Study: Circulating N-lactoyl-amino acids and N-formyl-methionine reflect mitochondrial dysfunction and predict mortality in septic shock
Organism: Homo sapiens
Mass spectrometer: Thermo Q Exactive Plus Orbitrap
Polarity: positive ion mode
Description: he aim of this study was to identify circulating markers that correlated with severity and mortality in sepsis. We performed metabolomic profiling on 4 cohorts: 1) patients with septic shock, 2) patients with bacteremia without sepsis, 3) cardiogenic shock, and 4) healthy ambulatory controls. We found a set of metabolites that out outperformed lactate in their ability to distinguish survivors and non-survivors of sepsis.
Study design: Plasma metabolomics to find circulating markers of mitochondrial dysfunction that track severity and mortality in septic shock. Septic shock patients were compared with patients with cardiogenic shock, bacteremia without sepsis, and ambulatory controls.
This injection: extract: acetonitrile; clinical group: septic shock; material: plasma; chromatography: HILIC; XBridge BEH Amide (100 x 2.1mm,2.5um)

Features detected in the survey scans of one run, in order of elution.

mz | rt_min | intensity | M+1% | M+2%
652.016 | 5.90 | 7.4e5 | - | -
207.014 | 5.90 | 7.1e5 | - | -
847.064 | 5.90 | 7.0e5 | - | -
371.020 | 5.90 | 6.0e5 | - | -
593.973 | 5.90 | 5.8e5 | - | -
693.017 | 5.90 | 5.7e5 | - | -
459.031 | 5.90 | 5.6e5 | - | -
929.067 | 5.90 | 5.5e5 | - | -
675.975 | 5.90 | 5.4e5 | - | -
871.027 | 5.90 | 5.1e5 | - | -
734.018 | 5.90 | 4.9e5 | - | -
603.035 | 5.90 | 4.9e5 | - | -
128.946 | 5.90 | 4.1e5 | - | -
511.970 | 5.90 | 4.1e5 | - | -
552.972 | 5.90 | 3.5e5 | - | -
289.018 | 5.90 | 2.8e5 | - | -
152.032 | 5.92 | 1.3e6 | - | -
90.977 | 5.92 | 7.9e5 | - | -
789.022 | 5.92 | 7.9e5 | - | -
499.989 | 5.92 | 7.4e5 | - | -
663.996 | 5.92 | 6.5e5 | - | -
268.949 | 5.92 | 5.9e5 | - | -
745.998 | 5.92 | 4.9e5 | - | -
186.967 | 5.92 | 3.7e5 | - | -
623.496 | 5.92 | 3.6e5 | - | -
266.608 | 5.92 | 2.8e5 | - | -
271.421 | 5.92 | 2.5e5 | - | -
282.044 | 5.94 | 1.1e6 | - | -
172.980 | 5.94 | 6.5e5 | - | -
446.050 | 5.94 | 5.7e5 | - | -
110.071 | 5.94 | 5.4e5 | - | -
469.936 | 5.94 | 2.3e5 | - | -
745.656 | 5.94 | 1.9e5 | - | -
364.047 | 5.96 | 8.7e5 | - | -
528.053 | 5.96 | 4.8e5 | - | -
950.962 | 5.96 | 3.5e5 | - | -
486.989 | 5.96 | 2.6e5 | - | -
304.026 | 5.96 | 2.5e5 | - | -
314.020 | 5.98 | 1.3e6 | - | -
481.036 | 5.98 | 1.2e6 | - | -
128.949 | 5.98 | 9.2e5 | - | -
340.991 | 5.98 | 8.8e5 | - | -
563.039 | 5.98 | 8.6e5 | - | -
232.017 | 5.98 | 8.3e5 | - | -
105.028 | 5.98 | 7.7e5 | - | -
422.994 | 5.98 | 7.0e5 | - | -
257.009 | 5.98 | 7.0e5 | - | -
269.147 | 5.98 | 5.8e5 | - | -
106.050 | 5.98 | 5.7e5 | - | -
396.023 | 5.98 | 5.4e5 | - | -
645.042 | 5.98 | 4.3e5 | - | -
587.001 | 5.98 | 4.2e5 | - | -
504.997 | 5.98 | 3.8e5 | - | -
633.955 | 5.98 | 3.8e5 | - | -
560.029 | 5.98 | 3.7e5 | - | -
241.154 | 5.98 | 3.7e5 | - | -
478.026 | 5.98 | 3.6e5 | - | -
105.008 | 5.98 | 3.4e5 | - | -
187.082 | 5.98 | 3.4e5 | - | -
175.006 | 5.98 | 2.7e5 | - | -
129.002 | 5.98 | 1.8e5 | - | -
185.609 | 5.98 | 1.7e5 | - | -
155.043 | 6.00 | 1.3e6 | - | -
259.028 | 6.00 | 1.0e6 | - | -
341.031 | 6.00 | 9.2e5 | - | -
147.022 | 6.00 | 7.6e5 | - | -
337.981 | 6.00 | 3.4e5 | - | -
268.847 | 6.00 | 3.1e5 | - | -
669.003 | 6.00 | 3.0e5 | - | -
623.954 | 6.00 | 2.9e5 | - | -
199.006 | 6.00 | 2.5e5 | - | -
104.408 | 6.00 | 2.4e5 | - | -
541.951 | 6.00 | 2.3e5 | - | -
258.988 | 6.00 | 2.1e5 | - | -
270.977 | 6.02 | 1.1e6 | - | -
133.061 | 6.02 | 8.5e5 | - | -
269.022 | 6.02 | 7.8e5 | - | -
362.095 | 6.02 | 7.2e5 | - | -
109.026 | 6.02 | 7.0e5 | - | -
861.922 | 6.02 | 6.7e5 | - | -
414.109 | 6.02 | 6.2e5 | - | -
105.005 | 6.02 | 6.0e5 | - | -
505.037 | 6.02 | 5.1e5 | - | -
423.034 | 6.02 | 5.0e5 | - | -
332.106 | 6.02 | 4.5e5 | - | -
104.977 | 6.02 | 3.7e5 | - | -
128.962 | 6.02 | 3.6e5 | - | -
186.978 | 6.02 | 2.9e5 | - | -
266.610 | 6.02 | 2.7e5 | - | -
844.881 | 6.02 | 2.6e5 | - | -
187.024 | 6.02 | 2.6e5 | - | -
105.581 | 6.02 | 2.6e5 | - | -
203.053 | 6.02 | 2.4e5 | - | -
561.480 | 6.02 | 1.7e5 | - | -
128.959 | 6.04 | 1.0e6 | - | -
768.439 | 6.04 | 4.7e5 | - | -
563.431 | 6.04 | 4.5e5 | - | -
415.959 | 6.04 | 3.3e5 | - | -
128.958 | 6.06 | 1.0e6 | - | -
217.082 | 6.06 | 9.5e5 | - | -
